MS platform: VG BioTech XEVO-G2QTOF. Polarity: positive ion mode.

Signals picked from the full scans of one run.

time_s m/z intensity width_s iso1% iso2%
97 163.942 4.1e2 2 - -
97 146.066 3.4e2 1 - -
97 491.978 3.3e2 2 - -
97 275.993 3.4e2 1 - -
99 359.101 3.4e2 3 - -
99 171.147 3.5e2 1 - -
100 97.970 3.2e2 3 - -
100 411.012 7.1e2 3 - -
101 360.098 4.3e2 1 - -
101 198.045 5.2e2 4 - -
101 143.960 4.1e2 1 - -
101 163.941 3.5e2 3 - -
101 182.987 3.3e2 2 - -
102 197.046 3.1e2 1 - -
102 133.032 3.7e2 1 - -
102 159.969 3.3e2 2 - -
102 132.047 3.3e2 1 - -
102 163.943 3.6e2 1 - -
103 360.097 3.6e2 1 - -
103 128.051 5.1e2 1 - -
104 412.025 3.4e2 1 - -
104 928.032 4.2e2 1 - -
104 199.045 5.2e2 1 - -
104 796.148 6.4e2 2 - -
104 141.957 6.2e2 1 - -
104 213.123 5.2e2 1 - -
104 361.099 3.9e2 1 - -
104 133.014 3.7e2 3 - -
104 929.026 4.6e2 2 - -
105 211.965 6.6e2 1 - -
105 249.968 4.0e2 2 - -
105 98.061 6.7e2 2 - -
105 101.043 3.4e2 2 - -
105 875.115 6.6e2 0 - -
105 117.037 4.9e2 1 - -
105 133.033 7.5e2 2 - -
105 476.004 4.5e2 2 - -
105 727.187 3.6e2 2 - -
105 797.150 7.3e2 2 - -
105 178.037 4.0e2 2 - -
105 715.191 3.3e2 1 - -
105 930.018 3.8e2 2 - -
105 875.096 3.2e2 2 - -
105 215.104 4.0e2 3 - -
105 308.090 4.5e2 0 - -
105 162.077 3.1e2 1 - -
106 117.019 5.4e2 2 - -
106 199.046 4.5e2 1 - -
106 412.015 5.8e2 4 - -
106 491.972 6.8e2 1 - -
106 129.058 6.2e2 1 - -
106 413.011 3.7e2 1 - -
106 131.055 5.5e2 1 - -
106 298.013 3.9e2 1 - -
106 483.114 5.0e2 2 30 -
107 650.170 3.5e2 2 - -
107 241.156 6.6e2 3 - -
107 227.104 3.7e2 3 - -
107 229.970 3.5e2 2 - -
107 285.942 5.3e2 2 - -
107 303.952 4.9e2 3 - -
107 396.055 5.3e2 1 - -
107 252.992 4.7e2 3 - -
107 145.051 4.2e2 1 - -
107 213.965 3.4e2 2 - -
108 117.021 3.4e2 1 - -
108 298.020 3.3e2 1 - -
108 619.132 6.5e2 1 - -
108 186.955 3.3e2 0 - -
108 228.009 3.2e2 1 - -
109 539.173 4.0e2 2 - -
109 229.971 3.6e2 0 - -
109 166.076 4.6e2 1 - -
109 128.955 3.2e2 2 - -
109 124.043 3.3e2 1 - -
109 182.984 3.8e2 1 - -
109 328.127 3.3e2 1 - -
110 127.040 7.1e2 2 - -
110 166.072 7.4e2 2 - -
110 471.115 5.6e2 1 20 -
110 256.999 5.5e2 2 - -
110 146.066 4.4e2 2 - -
110 85.029 5.5e2 2 - -
110 258.003 4.0e2 1 - -
110 309.028 5.7e2 1 - -
110 331.984 3.2e2 1 - -
110 424.068 5.7e2 2 - -
110 379.031 4.4e2 2 - -
110 97.030 4.1e2 1 - -
110 378.025 4.3e2 2 - -
110 163.061 3.3e2 1 - -
111 332.135 3.7e2 1 - -
111 228.078 3.8e2 2 - -
111 233.113 6.8e2 1 - -
111 213.967 3.3e2 1 - -
112 256.966 4.1e2 1 - -
112 197.049 3.2e2 1 - -
112 268.104 3.6e2 1 - -
112 358.101 7.1e2 1 - -
112 405.145 5.2e2 2 14 -
112 158.002 3.1e2 1 - -
114 87.101 5.3e2 2 - -
114 186.958 7.5e2 1 - -
114 111.022 4.6e2 0 - -
114 184.985 3.1e2 1 - -
114 211.963 3.7e2 1 - -
115 256.964 3.6e2 2 - -
115 241.153 3.4e2 1 - -
115 111.021 5.5e2 2 - -
115 128.952 5.1e2 5 - -
115 96.962 3.6e2 1 - -
115 425.024 3.2e2 0 - -
116 228.966 4.8e2 2 - -
116 241.155 4.5e2 1 - -
117 87.101 5.5e2 3 - -
117 158.004 4.8e2 1 - -
117 142.068 4.5e2 1 - -
117 299.115 6.2e2 1 - -
117 425.025 5.0e2 1 45 -
117 142.070 6.1e2 1 - -
117 425.029 5.7e2 2 - -
118 111.022 6.3e2 0 - -
118 182.987 4.9e2 5 - -
119 89.508 4.0e2 1 - -
119 184.987 3.5e2 1 - -
120 182.985 5.1e2 2 19 -
120 140.035 3.9e2 2 - -
121 228.968 3.2e2 5 - -
121 96.962 4.0e2 4 - -
121 229.155 5.2e2 3 - -
121 182.985 5.4e2 2 - -
121 342.143 5.2e2 2 - -
121 169.979 3.7e2 2 - -
122 89.508 3.9e2 1 - -
122 159.964 3.7e2 1 - -
122 158.004 5.0e2 5 - -
122 213.123 3.1e2 1 - -
123 112.018 3.2e2 4 - -
123 154.992 3.6e2 1 - -
123 149.065 3.5e2 2 - -
124 171.993 3.8e2 2 - -
124 203.085 3.7e2 1 - -
124 184.989 3.4e2 1 - -
124 113.961 3.2e2 1 - -
125 96.961 4.1e2 1 - -
127 182.986 6.1e2 5 - -
127 86.097 3.2e2 2 - -
127 287.112 6.1e2 3 - -
127 145.050 3.8e2 4 - -
127 233.984 5.5e2 3 - -
128 233.981 3.3e2 1 - -
128 158.004 6.2e2 1 - -
130 199.989 3.5e2 3 - -
131 89.507 4.6e2 1 - -
131 96.962 3.6e2 3 - -
132 113.965 6.7e2 7 - -
132 159.965 3.3e2 1 - -
132 279.137 3.2e2 1 - -
132 227.074 4.6e2 1 17 -
132 171.996 4.6e2 1 - -
132 191.034 3.9e2 2 - -
132 130.010 3.4e2 1 - -
132 164.071 4.3e2 1 - -
132 154.992 3.5e2 4 - -
133 110.021 7.5e2 3 - -
133 96.961 4.0e2 1 - -
133 210.046 3.7e2 1 - -
133 169.979 3.6e2 1 - -
133 227.070 4.2e2 1 - -
134 112.018 3.6e2 3 - -
134 169.976 3.5e2 1 - -
135 302.126 5.7e2 3 25 -
135 113.964 6.5e2 1 - -
136 199.989 3.1e2 1 - -
136 96.961 4.5e2 1 - -
136 89.508 4.1e2 2 - -
136 171.152 3.5e2 1 - -
136 118.088 3.1e2 2 - -
136 96.962 4.0e2 2 - -
136 275.109 3.3e2 1 - -
136 112.019 4.0e2 2 - -
137 226.072 7.3e2 1 - -
137 89.505 3.6e2 1 - -
137 110.019 3.3e2 1 - -
137 138.055 4.1e2 1 - -
137 171.994 3.5e2 3 - -
138 306.043 3.6e2 1 - -
138 275.114 5.3e2 2 - -
138 156.967 4.1e2 0 - -
139 110.021 5.8e2 2 - -
139 89.508 4.4e2 2 - -
139 199.988 3.5e2 2 - -
139 132.053 4.8e2 1 - -
140 171.149 3.8e2 1 - -
140 190.089 5.8e2 2 - -
140 122.088 3.2e2 2 - -
141 195.123 3.3e2 1 - -
141 178.052 3.7e2 2 - -
142 169.977 4.6e2 2 - -
143 302.125 5.6e2 4 - -
143 200.092 4.9e2 2 - -
143 169.980 4.0e2 1 - -
143 196.062 6.1e2 2 - -
143 242.056 6.9e2 1 - -
143 171.154 3.4e2 1 - -
144 121.087 3.9e2 1 - -
144 384.119 3.4e2 2 - -
144 156.968 3.3e2 4 - -
144 124.040 5.5e2 2 - -
144 159.965 3.3e2 1 - -
144 171.150 3.8e2 3 - -
145 131.051 3.6e2 1 - -
145 113.965 6.2e2 9 - -
145 89.507 4.6e2 3 - -
145 171.994 5.0e2 4 - -
145 112.019 4.4e2 4 - -
146 159.959 3.3e2 1 - -
146 162.055 6.2e2 2 - -
146 159.965 3.4e2 1 - -
146 195.123 3.1e2 2 - -
146 342.213 3.2e2 1 - -
147 317.087 5.7e2 2 - -
147 333.058 4.6e2 1 - -
147 227.104 5.3e2 2 - -
147 96.962 4.6e2 2 - -
147 225.076 3.4e2 1 - -
147 199.989 3.5e2 3 - -
147 312.130 3.4e2 2 - -
147 319.138 5.2e2 1 - -
148 225.080 3.5e2 1 - -
148 319.143 3.2e2 1 - -
148 319.134 3.1e2 1 - -
148 223.055 4.8e2 2 - -
148 171.151 3.9e2 1 - -
148 342.216 5.6e2 2 - -
148 231.049 3.2e2 1 - -
149 169.978 4.6e2 6 - -
149 202.108 3.1e2 1 - -
149 342.212 5.8e2 3 - -
150 199.987 3.2e2 2 - -
150 96.962 3.7e2 3 - -
150 319.137 6.0e2 3 - -
150 159.963 4.9e2 1 - -
151 89.507 4.0e2 3 - -
151 206.043 4.1e2 1 - -
152 225.075 3.2e2 2 - -
152 156.967 4.0e2 2 - -
152 154.990 3.2e2 2 - -
153 112.019 4.9e2 2 - -
153 355.112 7.4e2 2 - -
153 240.053 3.5e2 2 - -
153 355.117 5.2e2 1 - -
153 112.077 4.2e2 3 - -
154 199.061 5.2e2 2 - -
154 229.158 3.7e2 1 - -
155 182.985 6.8e2 1 - -
155 169.982 3.9e2 1 - -
155 199.988 3.8e2 1 - -
155 120.082 3.4e2 1 - -
155 171.993 4.1e2 1 - -
156 182.963 3.5e2 1 - -
157 279.094 3.2e2 3 - -
158 89.508 4.5e2 4 - -
159 96.962 4.4e2 1 - -
159 400.150 3.8e2 1 - -
159 182.984 3.1e2 1 - -
159 171.150 4.7e2 1 - -
160 238.097 4.5e2 1 - -
160 171.991 4.2e2 2 - -
160 96.962 4.3e2 1 - -
160 156.967 3.3e2 1 - -
161 199.987 3.1e2 1 - -
162 112.019 4.4e2 3 - -
162 169.979 5.5e2 3 - -
163 154.992 3.6e2 1 - -
163 158.005 5.8e2 3 - -
163 198.994 3.1e2 1 - -
163 213.037 4.5e2 1 - -
163 284.208 3.6e2 1 - -
163 284.995 5.8e2 2 - -
164 286.005 3.6e2 1 - -
164 113.965 6.7e2 5 - -
165 154.991 3.4e2 2 - -
165 169.980 3.9e2 0 - -
165 89.509 3.8e2 3 - -
166 169.978 3.3e2 2 - -
166 171.994 4.2e2 3 - -
167 156.967 4.1e2 1 - -
167 96.963 4.5e2 1 - -
167 199.991 3.7e2 1 - -
168 159.965 3.6e2 1 - -
169 209.092 6.3e2 1 - -
169 221.092 4.3e2 2 - -
169 258.009 4.0e2 1 - -
169 307.170 6.9e2 2 - -
169 203.083 4.1e2 2 - -
169 170.061 4.1e2 2 - -
169 147.060 4.8e2 1 - -
169 159.963 3.5e2 1 - -
169 136.075 3.5e2 1 - -
169 96.962 3.7e2 1 - -
170 278.171 3.4e2 1 - -
170 130.066 5.9e2 3 - -
170 207.103 4.5e2 1 - -
170 529.243 3.8e2 1 28 -
170 334.036 5.6e2 2 - -
171 184.985 4.1e2 1 - -
172 199.990 3.8e2 3 - -
172 159.966 3.2e2 0 - -
172 89.508 4.4e2 3 - -
172 171.149 3.4e2 1 - -
173 137.024 6.8e2 2 - -
173 159.967 3.4e2 1 - -
173 169.979 4.6e2 3 - -
173 339.990 5.0e2 1 - -
173 154.991 3.9e2 1 - -
174 206.101 3.6e2 1 - -
174 339.992 3.8e2 1 - -
174 89.508 4.5e2 1 - -
175 158.004 6.1e2 1 - -
175 156.967 4.0e2 1 - -
175 395.021 4.6e2 1 - -
175 132.049 7.1e2 2 - -
176 196.046 4.0e2 2 - -
176 342.106 7.2e2 2 - -
176 324.084 4.2e2 1 - -
176 159.964 4.0e2 2 - -
176 324.094 4.3e2 1 - -
176 156.969 3.5e2 1 - -
176 96.962 3.6e2 6 - -
176 158.082 4.8e2 1 - -
176 162.043 7.1e2 1 21 -
177 89.508 4.8e2 1 - -
177 113.964 5.4e2 3 - -
177 324.096 3.4e2 1 - -
178 283.176 5.8e2 2 - -
178 328.235 3.4e2 1 - -
178 96.962 4.2e2 3 - -
178 169.977 4.0e2 2 - -
178 162.043 3.1e2 1 - -
179 89.507 5.0e2 4 - -
179 154.991 4.3e2 1 - -
179 113.965 6.0e2 5 - -
180 159.966 4.2e2 1 - -
180 159.963 3.5e2 1 - -
180 171.150 3.4e2 2 - -
180 341.091 3.1e2 2 - -
180 263.140 7.6e2 2 - -
180 156.966 3.8e2 3 - -
181 98.514 3.6e2 0 - -
181 171.150 3.5e2 1 - -
181 263.144 3.7e2 1 - -
181 112.019 5.0e2 2 - -
182 158.007 5.0e2 1 - -
182 169.979 4.3e2 2 - -
182 279.135 6.4e2 2 19 -
182 158.004 4.9e2 5 - -
183 89.507 4.4e2 1 - -
183 341.090 3.1e2 2 - -
183 341.085 4.3e2 3 - -
183 171.993 4.9e2 3 - -
184 199.988 3.6e2 2 - -
184 139.041 3.7e2 0 - -
184 113.965 5.2e2 3 - -
185 89.508 5.3e2 2 - -
185 234.098 3.7e2 1 - -
185 254.103 3.4e2 1 - -
185 156.966 3.5e2 4 - -
186 130.007 3.1e2 1 - -
186 467.076 3.8e2 1 - -
186 96.962 4.4e2 2 - -
186 169.978 6.1e2 7 12 -
186 199.990 3.7e2 1 - -
187 130.159 5.1e2 2 - -
189 259.124 7.1e2 2 - -
189 351.102 5.0e2 2 28 -
189 171.150 3.1e2 3 - -
189 189.049 7.0e2 3 - -
189 498.171 4.8e2 1 - -
189 190.055 4.2e2 2 - -
189 817.175 4.0e2 0 43 -
189 502.986 7.4e2 2 20 -
189 174.038 6.7e2 1 - -
189 368.109 5.0e2 1 - -
189 162.039 3.2e2 3 - -
190 239.049 6.0e2 3 - -
190 391.096 4.8e2 2 - -
190 370.118 6.2e2 1 - -
190 190.060 3.3e2 1 - -
190 370.108 3.9e2 1 - -
190 391.097 3.6e2 1 - -
190 209.059 4.4e2 1 - -
190 211.515 3.6e2 1 - -
191 327.200 4.9e2 1 - -
191 165.055 4.6e2 2 - -
191 147.045 6.1e2 2 - -
191 327.204 4.2e2 1 - -
191 158.003 5.6e2 1 - -
192 502.994 3.4e2 1 - -
192 219.103 7.1e2 2 - -
